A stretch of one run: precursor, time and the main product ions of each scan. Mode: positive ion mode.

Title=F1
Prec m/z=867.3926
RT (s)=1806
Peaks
456.1677 <37>
455.1693 <133>
454.1705 <273>
453.1679 <1000>
END

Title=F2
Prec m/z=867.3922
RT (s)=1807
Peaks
456.1712 <20>
455.1682 <116>
454.1712 <255>
453.1675 <1000>
END

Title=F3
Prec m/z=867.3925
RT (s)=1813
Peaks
456.1714 <24>
455.1698 <110>
454.1712 <193>
453.1690 <1000>
END

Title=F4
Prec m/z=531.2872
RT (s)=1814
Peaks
307.1071 <33>
281.0223 <33>
264.1322 <49>
263.1292 <99>
195.9826 <34>
185.1179 <42>
161.9603 <42>
145.0685 <36>
144.0669 <40>
135.0801 <60>
133.0653 <293>
129.0540 <39>
120.0904 <149>
119.0855 <1000>
118.0764 <37>
117.0696 <93>
111.1280 <33>
111.0434 <42>
107.0828 <39>
105.0706 <59>
91.0536 <39>
70.9318 <34>
END

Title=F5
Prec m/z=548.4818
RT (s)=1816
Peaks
546.3810 <48>
546.2554 <37>
506.2310 <45>
505.2343 <50>
459.2517 <64>
305.2116 <79>
288.2889 <83>
273.2973 <31>
272.2874 <43>
271.2790 <225>
270.2782 <1000>
263.1596 <43>
220.1768 <98>
219.1752 <477>
218.8064 <33>
208.0008 <50>
186.0785 <64>
185.0780 <42>
184.0748 <107>
117.0715 <33>
115.9639 <31>
97.0648 <33>
END

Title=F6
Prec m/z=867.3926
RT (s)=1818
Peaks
828.8257 <15>
654.8153 <18>
522.2330 <15>
457.1682 <14>
456.1669 <32>
455.1662 <134>
454.6772 <15>
454.1683 <302>
453.3113 <15>
453.1671 <1000>
452.2682 <18>
451.8371 <15>
451.1949 <21>
438.1923 <13>
437.1980 <14>
355.2718 <17>
337.2687 <15>
323.8901 <18>
322.6675 <17>
226.9415 <17>
207.1211 <20>
160.0958 <15>
END

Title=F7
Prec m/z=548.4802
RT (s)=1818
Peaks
546.2563 <46>
505.2457 <43>
505.2359 <37>
492.4038 <41>
407.2545 <37>
386.2773 <50>
385.2687 <46>
380.2950 <33>
339.2787 <47>
305.2118 <76>
296.2372 <42>
287.1443 <33>
272.2853 <39>
271.2819 <313>
270.2782 <1000>
220.1766 <85>
219.1748 <408>
207.9968 <38>
184.0723 <187>
167.9769 <51>
153.1298 <34>
120.9663 <57>
END

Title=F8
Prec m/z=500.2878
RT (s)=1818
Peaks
458.2372 <104>
457.2334 <419>
445.2307 <84>
361.2728 <255>
359.2563 <129>
338.2772 <262>
337.2735 <1000>
245.2248 <71>
204.1788 <62>
203.1774 <144>
195.0038 <71>
175.1507 <101>
164.0083 <418>
163.1508 <67>
158.9626 <80>
145.0996 <76>
123.1157 <76>
120.9658 <621>
119.0852 <89>
109.1010 <59>
107.0860 <73>
95.0857 <93>
END

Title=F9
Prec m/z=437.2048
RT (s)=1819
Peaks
434.2039 <148>
421.4115 <164>
378.0534 <148>
304.1230 <125>
303.1176 <1000>
299.2555 <312>
275.1475 <156>
273.1034 <148>
268.2690 <351>
259.1711 <148>
259.0890 <438>
256.9770 <156>
231.1025 <156>
184.0751 <148>
182.1328 <164>
169.0462 <297>
END

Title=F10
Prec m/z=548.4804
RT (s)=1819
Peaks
546.9155 <53>
505.2319 <75>
441.2642 <58>
407.2612 <81>
385.2766 <122>
305.2112 <169>
301.1436 <53>
271.2841 <244>
270.2801 <1000>
270.2296 <73>
249.1109 <51>
242.1512 <53>
220.1782 <115>
219.1734 <387>
186.0793 <83>
185.1313 <51>
185.0755 <88>
184.0728 <308>
164.0092 <75>
135.9749 <56>
120.9655 <88>
115.9640 <100>
END

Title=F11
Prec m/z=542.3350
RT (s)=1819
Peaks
542.3276 <104>
485.2554 <64>
484.2552 <81>
483.2489 <304>
459.2493 <57>
437.1835 <47>
359.2567 <61>
339.2843 <61>
338.2787 <142>
337.2746 <424>
264.2334 <64>
263.2314 <73>
258.1068 <50>
185.0730 <149>
184.0735 <1000>
183.8001 <45>
179.1508 <45>
148.1206 <50>
147.9844 <149>
146.9822 <907>
104.1084 <125>
104.0799 <57>
END

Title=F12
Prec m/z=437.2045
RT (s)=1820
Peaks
377.2265 <167>
361.1944 <140>
353.0342 <147>
317.2153 <113>
305.1381 <167>
304.1240 <333>
303.1756 <167>
303.1181 <1000>
300.2714 <127>
299.2576 <120>
282.9953 <140>
268.2663 <133>
259.0995 <167>
255.8468 <153>
239.0611 <127>
224.0277 <153>
190.8720 <187>
181.1092 <160>
169.0433 <93>
163.1109 <127>
135.1347 <147>
END

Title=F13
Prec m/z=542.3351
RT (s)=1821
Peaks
540.2578 <22>
503.3386 <22>
484.2495 <61>
483.2454 <178>
412.1858 <22>
360.2617 <21>
359.2596 <75>
339.2827 <33>
338.2739 <144>
337.2736 <395>
314.1322 <21>
250.0101 <25>
240.0951 <40>
203.0893 <22>
185.9870 <25>
185.0789 <34>
184.0734 <1000>
182.9413 <22>
146.9818 <583>
124.9979 <23>
124.1227 <22>
104.1097 <53>
END

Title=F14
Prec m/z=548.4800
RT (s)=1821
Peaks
506.2282 <117>
505.2344 <161>
408.2535 <125>
407.2554 <213>
385.2736 <225>
306.2157 <68>
297.2386 <71>
288.2915 <66>
271.2813 <384>
270.2789 <1000>
220.1777 <83>
219.1730 <619>
184.0718 <342>
176.9938 <76>
173.1428 <68>
164.0081 <186>
136.0793 <61>
135.0099 <64>
120.9681 <249>
117.9594 <73>
106.0832 <66>
95.0868 <88>
END

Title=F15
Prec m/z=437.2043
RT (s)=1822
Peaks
327.1073 <257>
305.1415 <244>
305.1172 <282>
304.1246 <180>
303.1192 <987>
299.2605 <1000>
293.1449 <244>
259.0897 <308>
226.2501 <295>
199.1533 <295>
175.0735 <269>
169.0443 <231>
119.0870 <295>
111.0461 <295>
109.0938 <372>
END

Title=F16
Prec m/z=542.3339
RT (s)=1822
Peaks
526.3297 <21>
485.2498 <25>
485.1983 <28>
484.2485 <122>
483.2482 <280>
459.2512 <24>
387.9748 <20>
359.2542 <62>
339.2772 <29>
338.2784 <109>
337.2735 <335>
310.2295 <20>
186.0738 <32>
185.0753 <36>
184.0735 <1000>
167.9795 <20>
149.1319 <23>
146.9818 <733>
135.1171 <26>
133.0992 <23>
125.0011 <44>
104.1062 <109>
END

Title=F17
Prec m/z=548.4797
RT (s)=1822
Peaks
546.2524 <150>
545.3388 <132>
506.2304 <229>
505.2357 <199>
504.2309 <105>
459.2451 <165>
408.2498 <252>
407.2549 <477>
386.2731 <188>
385.2745 <256>
305.2133 <143>
271.2819 <402>
270.2788 <1000>
220.1814 <165>
219.1744 <534>
195.0078 <132>
185.0777 <203>
184.0736 <857>
165.0105 <154>
164.0083 <771>
145.9955 <158>
120.9655 <677>
END

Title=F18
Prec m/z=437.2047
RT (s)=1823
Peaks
417.2019 <154>
330.2358 <127>
305.1235 <134>
304.1227 <295>
303.1192 <1000>
299.2556 <195>
298.2593 <127>
268.2652 <107>
264.8638 <134>
259.0928 <114>
249.0679 <195>
240.1197 <127>
229.0807 <148>
215.9279 <148>
184.8960 <148>
169.0470 <148>
163.0220 <161>
130.0458 <141>
120.0566 <181>
119.0849 <154>
111.0063 <148>
98.9872 <141>
END

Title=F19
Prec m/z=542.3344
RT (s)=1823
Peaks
539.3881 <26>
526.3185 <36>
522.2463 <25>
484.2520 <122>
483.2475 <290>
360.2619 <37>
359.2560 <92>
339.2784 <28>
338.2756 <111>
337.2721 <387>
263.2323 <39>
220.0343 <25>
214.1612 <22>
185.0791 <67>
184.0733 <1000>
164.9933 <67>
147.9863 <81>
146.9817 <920>
124.9990 <44>
116.9704 <23>
104.1072 <129>
87.0631 <22>
END

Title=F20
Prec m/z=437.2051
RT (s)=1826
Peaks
408.1912 <214>
404.2003 <179>
394.2497 <170>
361.6591 <223>
304.1224 <402>
303.1178 <1000>
299.2638 <947>
281.1520 <188>
281.1287 <170>
268.2646 <125>
259.0909 <179>
252.1521 <196>
229.0925 <170>
225.2230 <223>
195.0086 <188>
184.0696 <196>
159.0810 <223>
109.1021 <188>
END

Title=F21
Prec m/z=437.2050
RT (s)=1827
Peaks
435.2896 <118>
407.2197 <107>
380.1278 <107>
317.1519 <107>
303.1196 <1000>
299.2654 <177>
259.0888 <204>
244.1008 <118>
241.0848 <113>
229.0902 <129>
212.0482 <107>
185.1302 <129>
184.0777 <102>
182.0360 <124>
159.0735 <113>
155.0670 <113>
140.9576 <102>
119.0848 <118>
115.0730 <151>
115.0495 <102>
107.9650 <124>
106.0708 <102>
END

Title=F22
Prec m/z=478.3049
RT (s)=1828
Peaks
437.1916 <99>
338.2769 <288>
337.2744 <1000>
306.2782 <152>
297.1213 <63>
263.2378 <99>
225.0673 <66>
184.0735 <406>
175.1480 <63>
155.0100 <74>
151.1494 <72>
147.1161 <116>
137.1333 <70>
135.1152 <59>
133.1022 <106>
123.1143 <101>
121.1011 <87>
119.0856 <125>
109.1009 <157>
105.0698 <63>
104.1076 <169>
95.0851 <91>
END

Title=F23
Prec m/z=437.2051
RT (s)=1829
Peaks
435.2298 <88>
408.1833 <99>
304.1224 <307>
303.1218 <1000>
299.2570 <156>
279.0093 <115>
268.2660 <88>
259.0922 <146>
222.0591 <109>
217.9514 <125>
197.1300 <115>
171.0459 <104>
169.0511 <125>
166.0362 <104>
159.0786 <104>
138.0927 <120>
119.0837 <182>
95.0849 <99>
END

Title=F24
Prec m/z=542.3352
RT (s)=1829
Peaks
503.2142 <20>
485.2490 <19>
484.2560 <106>
483.2472 <508>
360.2557 <24>
359.2580 <109>
338.2787 <133>
337.2739 <503>
258.1097 <33>
245.2285 <28>
186.0729 <22>
185.9894 <40>
185.0752 <68>
184.0736 <1000>
167.9797 <29>
164.9925 <63>
151.1459 <18>
147.9848 <31>
146.9817 <998>
107.0864 <24>
105.1099 <24>
104.1074 <203>
END

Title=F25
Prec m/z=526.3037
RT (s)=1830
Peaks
483.2363 <121>
482.2347 <190>
481.2312 <495>
384.2566 <221>
383.2549 <519>
362.2747 <362>
361.2729 <810>
339.2872 <112>
269.2259 <128>
204.1805 <85>
203.1788 <177>
195.0029 <146>
184.0731 <88>
164.0078 <744>
147.1160 <77>
145.9983 <128>
133.1001 <85>
129.0548 <85>
121.1003 <135>
120.9663 <1000>
119.0858 <111>
117.0694 <74>
END

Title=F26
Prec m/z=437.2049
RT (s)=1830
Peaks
304.1631 <139>
304.1219 <302>
303.1230 <1000>
299.2579 <122>
295.2661 <139>
282.2845 <238>
259.0927 <110>
231.0994 <157>
215.1808 <145>
213.1935 <110>
205.8212 <128>
202.0989 <122>
179.1827 <110>
169.0515 <151>
156.0739 <139>
143.0877 <116>
143.0235 <122>
135.0769 <145>
120.0872 <116>
END

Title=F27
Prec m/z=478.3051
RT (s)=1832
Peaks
437.1898 <80>
338.2791 <129>
337.2746 <1000>
332.0556 <64>
306.2784 <83>
299.2580 <97>
297.1205 <64>
263.2317 <94>
245.2236 <74>
184.0717 <483>
155.0107 <85>
149.1473 <67>
147.1181 <83>
145.1043 <62>
141.0970 <62>
137.1332 <62>
123.1159 <87>
111.0817 <129>
109.1012 <136>
107.0834 <120>
104.1084 <455>
95.0843 <87>
END

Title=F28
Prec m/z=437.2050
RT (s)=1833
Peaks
422.4120 <132>
385.8670 <165>
362.1548 <125>
343.2524 <132>
343.1825 <132>
305.1260 <118>
303.1217 <1000>
270.2230 <132>
268.2559 <158>
265.1649 <132>
260.0937 <204>
259.0984 <112>
229.0789 <250>
225.1361 <151>
198.0551 <145>
161.0859 <125>
129.0254 <138>
118.8659 <125>
END

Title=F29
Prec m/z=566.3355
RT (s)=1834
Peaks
508.2516 <80>
507.2478 <392>
464.2121 <41>
423.2011 <45>
384.2570 <41>
383.2545 <308>
363.2861 <41>
362.2769 <100>
361.2730 <224>
337.2857 <39>
226.9547 <83>
203.1768 <55>
187.1466 <49>
184.0730 <280>
164.9943 <51>
146.9819 <1000>
146.0999 <38>
129.0614 <38>
121.1018 <67>
109.1016 <39>
105.0720 <38>
104.1075 <222>
END

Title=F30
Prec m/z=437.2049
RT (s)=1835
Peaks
435.2111 <235>
407.1879 <247>
375.2521 <282>
367.1813 <259>
335.1094 <224>
304.1240 <542>
303.1181 <1000>
272.2071 <247>
259.1615 <271>
237.1499 <271>
229.0849 <247>
184.0589 <224>
169.0419 <271>
166.0439 <306>
END

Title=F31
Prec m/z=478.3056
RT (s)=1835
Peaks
464.3164 <65>
339.2833 <87>
338.2763 <218>
337.2738 <1000>
319.2681 <67>
307.2861 <77>
297.1171 <79>
263.2356 <129>
245.2267 <77>
184.0739 <323>
176.1511 <79>
163.1478 <91>
161.1331 <77>
137.0958 <77>
123.1162 <129>
123.0794 <75>
121.0980 <67>
109.1018 <117>
104.1082 <222>
98.9850 <81>
95.0851 <91>
93.0698 <57>
END

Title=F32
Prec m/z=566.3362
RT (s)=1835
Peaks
509.2718 <72>
508.2491 <185>
507.2489 <456>
423.2037 <45>
384.2553 <62>
383.2558 <262>
362.2735 <144>
361.2739 <192>
345.8689 <51>
269.2264 <79>
219.1763 <41>
203.1774 <60>
184.0738 <279>
164.9919 <53>
163.1490 <51>
158.9644 <43>
146.9816 <1000>
136.0422 <39>
119.0860 <50>
107.0848 <68>
105.1127 <41>
104.1072 <185>
END

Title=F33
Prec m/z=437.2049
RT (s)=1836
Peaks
380.2443 <172>
377.1675 <125>
364.2461 <156>
343.0756 <156>
304.1251 <133>
303.1204 <1000>
301.2022 <188>
261.0564 <227>
259.0927 <469>
219.1753 <133>
169.0444 <164>
160.9824 <180>
END

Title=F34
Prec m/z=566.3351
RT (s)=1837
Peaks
564.4584 <110>
509.2532 <74>
509.2051 <56>
508.2590 <225>
507.2491 <536>
483.2441 <60>
384.2643 <66>
383.2600 <169>
361.2728 <141>
308.2193 <60>
226.9510 <137>
187.1493 <56>
184.0751 <255>
169.0884 <60>
164.9940 <90>
149.1288 <72>
148.9905 <62>
146.9817 <1000>
137.0597 <52>
135.1144 <96>
112.0603 <58>
104.1070 <351>
END

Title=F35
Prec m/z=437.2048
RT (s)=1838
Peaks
400.3924 <329>
313.2132 <256>
305.1138 <256>
304.1216 <378>
303.1230 <1000>
301.1746 <232>
289.1015 <256>
264.2883 <280>
259.1027 <207>
228.9375 <256>
191.1770 <256>
188.1624 <256>
156.0763 <280>
139.9117 <305>
130.0799 <232>
119.0827 <256>
103.0419 <244>
END

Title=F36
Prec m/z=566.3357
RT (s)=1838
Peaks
509.2554 <85>
508.2564 <254>
507.2480 <965>
384.2656 <113>
383.2588 <342>
361.2735 <216>
316.3242 <81>
288.9460 <78>
270.2834 <135>
226.9506 <232>
219.1758 <132>
185.0759 <97>
184.0736 <840>
177.1631 <88>
158.9833 <85>
158.9658 <91>
146.9816 <1000>
135.1139 <78>
133.1039 <81>
109.1001 <122>
105.1107 <122>
104.1077 <480>
END

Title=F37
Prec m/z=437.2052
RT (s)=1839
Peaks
435.2372 <176>
304.1293 <176>
303.1194 <1000>
289.2130 <220>
279.9698 <264>
259.0959 <231>
167.0368 <352>
159.1161 <209>
155.0126 <275>
125.0236 <220>
121.0848 <209>
95.0829 <220>
END

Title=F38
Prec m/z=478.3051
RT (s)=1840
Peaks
339.2794 <62>
338.2778 <164>
337.2730 <1000>
307.2817 <50>
306.2790 <118>
263.2351 <71>
245.2271 <70>
173.0225 <80>
163.1463 <53>
161.1292 <65>
155.0108 <56>
153.1264 <55>
149.1311 <70>
147.1188 <97>
133.1010 <106>
125.0969 <58>
123.1139 <76>
121.1015 <70>
109.1016 <82>
107.0842 <80>
99.0808 <74>
95.0844 <55>
END

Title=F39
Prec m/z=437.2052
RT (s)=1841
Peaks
399.1757 <218>
365.1518 <200>
341.2183 <200>
304.1216 <273>
303.1183 <1000>
266.2860 <182>
261.0980 <191>
259.0909 <409>
229.0882 <200>
198.9961 <173>
186.0276 <245>
174.9945 <173>
169.0107 <173>
163.1717 <264>
162.9432 <173>
157.0663 <218>
END

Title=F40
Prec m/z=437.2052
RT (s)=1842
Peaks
385.4137 <200>
362.3738 <182>
304.1228 <173>
303.1184 <1000>
290.1162 <264>
265.2812 <209>
264.2697 <346>
259.0927 <327>
229.0915 <173>
224.0037 <218>
203.1089 <182>
185.1040 <191>
181.0556 <191>
163.1107 <173>
130.0503 <173>
120.0805 <182>
END

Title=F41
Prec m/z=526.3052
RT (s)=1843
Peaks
482.2334 <437>
481.2303 <1000>
464.2207 <129>
463.2244 <420>
401.2625 <132>
387.2899 <172>
385.2776 <318>
383.2542 <298>
361.2740 <374>
354.2833 <146>
339.2921 <331>
260.0453 <152>
216.0697 <195>
195.0035 <358>
176.9919 <136>
173.1295 <156>
164.0085 <219>
131.0827 <185>
129.0674 <126>
123.0815 <122>
121.0999 <149>
120.9663 <225>
END

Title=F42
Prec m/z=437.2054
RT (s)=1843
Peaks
409.9081 <164>
305.1231 <103>
304.1274 <130>
303.1230 <1000>
265.2715 <151>
264.2642 <144>
259.0980 <116>
243.1048 <144>
208.0891 <130>
169.0430 <253>
163.0727 <151>
159.0760 <130>
157.0937 <158>
98.9898 <151>
END

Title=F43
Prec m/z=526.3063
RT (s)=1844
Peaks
482.2372 <389>
481.2315 <1000>
463.2172 <223>
401.2706 <105>
387.2836 <135>
385.2719 <448>
383.2567 <144>
361.2698 <174>
341.2989 <159>
339.2903 <198>
195.0025 <149>
185.0813 <95>
184.0715 <333>
176.9906 <120>
171.1195 <105>
164.0091 <227>
159.1174 <98>
155.0125 <147>
145.0983 <88>
120.9659 <117>
95.0854 <100>
91.0563 <90>
END

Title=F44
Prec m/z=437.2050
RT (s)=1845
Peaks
435.6590 <117>
374.0897 <123>
304.1232 <128>
303.1205 <1000>
287.1373 <117>
264.2692 <89>
263.1581 <140>
259.0919 <179>
229.0878 <89>
198.0465 <117>
178.9804 <117>
175.0077 <140>
169.0470 <196>
161.0959 <106>
155.0125 <207>
136.0908 <151>
135.1184 <140>
END

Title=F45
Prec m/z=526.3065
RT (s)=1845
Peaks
483.2382 <117>
482.2293 <369>
481.2336 <1000>
464.2136 <158>
463.2185 <255>
401.2686 <173>
386.2834 <176>
385.2715 <513>
383.2561 <158>
362.2807 <185>
361.2708 <194>
340.2972 <120>
339.2874 <293>
195.0027 <243>
184.0696 <229>
176.9937 <144>
173.1333 <129>
164.0056 <264>
145.9949 <176>
120.9656 <308>
119.0880 <141>
95.0842 <144>
END

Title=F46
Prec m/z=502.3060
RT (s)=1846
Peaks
458.2368 <229>
457.2327 <1000>
439.2194 <235>
437.1958 <125>
362.2727 <168>
361.2740 <582>
338.2737 <192>
337.2726 <383>
330.2801 <181>
269.2252 <138>
203.1786 <159>
195.0053 <220>
189.1683 <116>
175.1515 <116>
147.1152 <114>
145.9972 <146>
133.1020 <239>
123.1168 <121>
121.1012 <118>
119.0868 <299>
107.0860 <157>
105.0695 <118>
END

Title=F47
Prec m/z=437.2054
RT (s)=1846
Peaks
338.1330 <149>
305.2246 <149>
304.1245 <246>
303.7260 <172>
303.1235 <1000>
300.1126 <231>
275.2164 <194>
265.2715 <142>
264.2682 <112>
259.0938 <351>
229.0857 <149>
188.0723 <149>
125.0013 <187>
123.0815 <142>
119.0848 <149>
END

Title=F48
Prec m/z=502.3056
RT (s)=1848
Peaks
458.2362 <380>
457.2314 <1000>
439.2210 <204>
437.1929 <149>
362.2747 <126>
361.2726 <482>
359.2558 <98>
338.2769 <114>
337.2737 <298>
331.2798 <121>
330.2777 <206>
269.2225 <103>
203.1790 <284>
195.0030 <281>
149.0951 <107>
145.1020 <146>
133.1006 <184>
129.0541 <242>
120.9663 <193>
119.0835 <190>
105.0696 <138>
98.9849 <95>
END

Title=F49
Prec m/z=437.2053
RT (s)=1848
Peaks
435.2460 <91>
407.1737 <95>
379.1864 <95>
319.2975 <91>
304.1258 <241>
303.1188 <1000>
235.0266 <123>
225.0165 <105>
217.9600 <109>
206.0863 <105>
187.0893 <105>
185.0905 <127>
174.9813 <91>
173.0903 <100>
169.0443 <91>
163.0244 <86>
159.0759 <141>
157.0613 <118>
146.0853 <105>
142.9806 <123>
135.0814 <91>
119.0848 <118>
END

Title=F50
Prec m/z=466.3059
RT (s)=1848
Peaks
428.2502 <52>
326.2806 <216>
325.2734 <1000>
323.1923 <50>
294.2788 <87>
273.3298 <50>
251.2364 <83>
211.9787 <44>
161.1211 <64>
149.1317 <44>
135.1179 <119>
133.1015 <52>
123.1177 <62>
121.1017 <104>
119.0848 <94>
111.0984 <44>
111.0775 <81>
109.1004 <173>
98.9759 <48>
97.0987 <116>
96.0878 <44>
95.0862 <83>
END

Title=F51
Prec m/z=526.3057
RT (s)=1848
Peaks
483.2388 <144>
482.2331 <622>
481.2329 <1000>
463.2199 <305>
462.2105 <214>
401.2619 <182>
387.2860 <91>
383.2570 <188>
362.2659 <94>
361.2743 <484>
354.2726 <117>
339.2880 <202>
271.9937 <88>
201.1624 <97>
195.0024 <361>
184.0735 <155>
164.0074 <290>
155.0101 <114>
135.1129 <100>
109.1033 <114>
106.0483 <135>
104.1086 <194>
END

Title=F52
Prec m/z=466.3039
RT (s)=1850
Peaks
404.1803 <41>
326.2783 <354>
325.2737 <1000>
295.3034 <38>
294.2800 <65>
259.1197 <61>
246.8856 <36>
240.9860 <38>
233.2237 <55>
198.0493 <41>
177.1630 <58>
163.1492 <58>
151.1458 <46>
149.1310 <67>
135.1186 <62>
127.1174 <35>
125.0941 <38>
121.1022 <120>
111.1198 <44>
98.9878 <35>
97.1015 <38>
95.0858 <102>
END

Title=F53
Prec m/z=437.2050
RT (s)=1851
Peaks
396.3683 <123>
373.1519 <118>
328.0642 <118>
321.2888 <108>
319.1803 <103>
304.1245 <412>
303.1193 <1000>
266.0427 <93>
265.2694 <98>
264.2654 <176>
259.0983 <172>
231.0976 <93>
229.1057 <113>
200.2404 <103>
178.0559 <103>
169.0469 <93>
155.0075 <113>
129.0388 <108>
107.0108 <74>
END

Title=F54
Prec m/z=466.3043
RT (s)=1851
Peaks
327.2804 <73>
326.2781 <329>
325.2732 <1000>
294.2783 <79>
259.1143 <62>
252.2404 <95>
233.2237 <97>
175.1312 <50>
163.1476 <101>
153.1254 <65>
151.1482 <62>
139.1460 <52>
137.1325 <85>
135.1179 <119>
124.0153 <77>
121.1011 <101>
111.1173 <83>
109.0998 <125>
104.1082 <48>
97.1012 <109>
97.0651 <65>
95.0838 <79>
END

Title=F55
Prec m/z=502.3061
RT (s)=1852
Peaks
458.2329 <322>
457.2315 <1000>
439.2195 <218>
437.1904 <128>
362.2763 <295>
361.2734 <593>
338.2770 <132>
337.2736 <354>
330.2773 <226>
216.0642 <121>
203.1794 <315>
198.0532 <117>
195.0030 <150>
173.0210 <131>
164.0076 <128>
161.1321 <107>
133.1006 <185>
129.0545 <203>
121.1027 <155>
120.9662 <240>
119.0861 <355>
117.0711 <112>
END

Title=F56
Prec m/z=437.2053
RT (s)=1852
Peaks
397.3070 <140>
337.1942 <116>
309.1243 <91>
308.2645 <140>
305.7885 <79>
305.1270 <104>
304.1249 <98>
303.1209 <1000>
266.2893 <122>
265.1161 <122>
264.2620 <98>
232.1023 <116>
223.1862 <116>
190.0076 <116>
184.0669 <128>
161.0931 <110>
160.0906 <116>
157.0589 <152>
138.0670 <134>
134.9636 <122>
109.1011 <122>
107.0477 <171>
END

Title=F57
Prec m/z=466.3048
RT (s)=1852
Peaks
326.2762 <248>
325.2733 <1000>
294.2824 <142>
259.1089 <47>
252.2480 <37>
251.2364 <55>
233.2238 <57>
205.0488 <37>
184.8905 <35>
163.1472 <52>
149.1312 <70>
139.1127 <43>
135.1173 <122>
125.0959 <35>
122.1064 <119>
121.1014 <176>
111.1159 <51>
111.0810 <32>
109.0994 <41>
107.0864 <54>
95.0855 <77>
93.0698 <34>
END

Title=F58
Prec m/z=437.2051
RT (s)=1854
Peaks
394.3050 <110>
326.2555 <128>
304.1226 <267>
303.1197 <1000>
284.2507 <110>
264.2668 <93>
259.0969 <174>
229.0818 <134>
152.0172 <110>
133.1039 <116>
125.0035 <110>
119.0870 <110>
105.0352 <116>
END

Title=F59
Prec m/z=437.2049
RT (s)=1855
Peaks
422.0768 <97>
316.1827 <88>
304.1275 <163>
303.1210 <1000>
273.1196 <88>
270.0105 <92>
264.2657 <70>
259.0979 <70>
249.1839 <132>
243.0968 <84>
207.0780 <84>
199.2487 <84>
184.8878 <97>
184.0750 <88>
169.0441 <84>
167.1087 <101>
135.0792 <88>
104.1062 <106>
78.0875 <88>
END

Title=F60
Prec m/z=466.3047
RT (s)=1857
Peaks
327.2806 <98>
326.2771 <236>
325.2734 <1000>
295.2830 <51>
294.2776 <77>
251.2405 <34>
233.2267 <55>
191.1714 <32>
184.0732 <60>
163.1481 <76>
153.1284 <34>
151.1482 <61>
149.1317 <93>
139.1484 <33>
135.1163 <157>
121.1009 <146>
111.1160 <41>
111.0797 <43>
109.1012 <57>
107.0844 <55>
97.1004 <75>
95.0858 <55>
END

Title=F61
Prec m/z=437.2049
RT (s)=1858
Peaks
435.3850 <190>
435.2374 <155>
362.2491 <190>
319.0596 <190>
304.1239 <302>
303.1186 <1000>
282.2798 <181>
264.2638 <129>
260.1095 <181>
259.0940 <181>
219.0268 <164>
207.0979 <164>
183.0433 <164>
120.0892 <285>
END

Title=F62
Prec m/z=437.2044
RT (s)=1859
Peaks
410.8988 <211>
406.1291 <256>
304.1189 <389>
303.1215 <1000>
277.1029 <211>
265.2705 <178>
264.2726 <445>
231.0992 <222>
228.0807 <222>
207.1179 <278>
197.0182 <245>
184.0710 <222>
173.0746 <256>
169.0459 <256>
136.0119 <222>
124.9968 <245>
113.0706 <222>
104.1061 <211>
END

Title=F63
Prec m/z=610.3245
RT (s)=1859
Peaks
546.2595 <68>
544.3275 <57>
543.3281 <259>
542.3196 <629>
485.2504 <97>
484.2527 <303>
483.2482 <940>
468.1928 <63>
461.2065 <206>
457.2449 <57>
404.7280 <57>
337.2942 <55>
285.3074 <57>
264.2751 <60>
205.0402 <55>
203.0098 <60>
188.1132 <60>
147.9777 <57>
146.9840 <117>
123.1212 <68>
105.1095 <55>
104.1070 <1000>
END

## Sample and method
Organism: Homo sapiens
Instrument: maXis
Sample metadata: clinical group: cystic fibrosis; method: maXis instrument, HPLC; material: sputum
Data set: CF sputum HPLC CF v non-CF maxis
